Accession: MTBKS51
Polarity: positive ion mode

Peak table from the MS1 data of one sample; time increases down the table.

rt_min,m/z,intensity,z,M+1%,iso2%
16.40,650.637,8.3e1,-,-,-
16.40,715.562,6.3e1,-,-,-
16.40,417.306,6.2e1,-,-,-
16.40,742.617,5.8e1,-,-,-
16.41,520.465,1.4e2,-,-,-
16.41,601.498,1.3e2,-,-,-
16.41,480.431,1.2e2,-,-,-
16.41,585.474,1.2e2,-,-,-
16.41,499.398,1.1e2,-,-,-
16.41,555.443,1.1e2,-,-,-
16.41,568.458,8.4e1,-,-,-
16.41,921.698,7.1e1,1,62,-
16.41,184.981,5.7e1,-,-,-
16.41,313.231,5.3e1,-,-,-
16.41,688.510,4.8e1,-,-,-
16.42,519.449,1.4e2,-,-,-
16.42,535.480,1.4e2,-,-,-
16.42,443.328,1.2e2,-,-,-
16.42,574.521,1.2e2,-,-,-
16.42,490.409,1.1e2,-,-,-
16.42,380.315,1.0e2,-,-,-
16.42,636.630,1.0e2,-,-,-
16.42,595.577,1.0e2,-,-,-
16.42,439.380,9.9e1,-,-,-
16.42,877.651,9.7e1,-,-,-
16.42,707.492,6.0e1,-,-,-
16.42,890.675,5.8e1,-,-,-
16.42,387.262,5.5e1,-,-,-
16.43,658.505,1.5e2,-,-,-
16.43,437.367,1.3e2,-,-,-
16.43,567.557,1.2e2,-,-,-
16.43,492.432,1.2e2,-,-,-
16.43,453.394,1.1e2,-,-,-
16.43,595.488,7.7e1,-,-,-
16.44,459.347,1.4e2,-,-,-
16.44,602.543,1.4e2,-,-,-
16.44,881.621,1.1e2,-,-,-
16.44,581.564,1.0e2,-,-,-
16.44,393.311,8.5e1,-,-,-
16.44,365.281,7.5e1,-,-,-
16.44,533.370,7.1e1,-,-,-
16.44,667.537,6.8e1,-,-,-
16.44,697.585,6.8e1,-,-,-
16.44,853.556,5.8e1,-,-,-
16.44,427.383,5.1e1,-,-,-
16.45,881.609,1.2e2,-,-,-
16.45,436.378,1.1e2,-,-,-
16.45,544.450,1.1e2,-,-,-
16.45,419.336,1.0e2,-,-,-
16.45,657.555,8.2e1,-,-,-
16.45,402.288,6.6e1,-,-,-
16.45,368.307,6.6e1,-,-,-
16.45,690.663,6.3e1,-,-,-
16.45,458.346,6.0e1,-,-,-
16.46,556.437,1.5e2,-,-,-
16.46,685.533,1.2e2,-,-,-
16.46,802.616,6.6e1,-,-,-
16.46,539.423,6.3e1,-,-,-
16.46,751.536,4.9e1,-,-,-
16.46,352.295,4.5e1,-,-,-
16.46,540.533,1.4e2,-,-,-
16.46,616.563,1.1e2,-,-,-
16.46,596.599,9.8e1,-,-,-
16.46,492.439,9.6e1,-,-,-
16.46,686.521,7.9e1,-,-,-
16.46,651.635,6.4e1,-,-,-
16.46,528.543,4.3e1,-,-,-
16.47,396.330,1.4e2,-,-,-
16.47,837.585,1.4e2,1,51,-
16.47,473.364,1.2e2,-,-,-
16.47,632.599,1.2e2,-,-,-
16.47,599.500,1.1e2,-,-,-
16.47,646.602,1.1e2,-,-,-
16.47,583.477,1.0e2,-,-,-
16.47,747.571,8.1e1,-,-,-
16.47,392.304,5.9e1,-,-,-
16.47,291.245,5.3e1,-,-,-
16.47,791.587,5.2e1,-,-,-
16.47,682.617,5.2e1,-,-,-
16.47,406.328,4.4e1,-,-,-
16.47,215.126,3.8e1,-,-,-
16.48,833.635,1.3e2,-,-,-
16.48,560.501,1.2e2,-,-,-
16.48,624.612,1.0e2,-,-,-
16.48,629.510,1.0e2,-,-,-
16.48,467.416,1.0e2,-,-,-
16.48,530.438,9.9e1,-,-,-
16.48,627.530,8.6e1,-,-,-
16.48,630.588,8.2e1,-,-,-
16.48,540.426,7.6e1,-,-,-
16.48,846.649,7.0e1,-,-,-
16.48,624.482,3.9e1,-,-,-
16.49,582.584,1.2e2,-,-,-
16.49,518.453,1.1e2,-,-,-
16.49,718.689,5.3e1,-,-,-
16.49,733.547,4.4e1,-,-,-
16.50,517.428,1.4e2,-,-,-
16.50,543.430,1.4e2,-,-,-
16.50,509.458,1.4e2,-,-,-
16.50,588.531,1.3e2,-,-,-
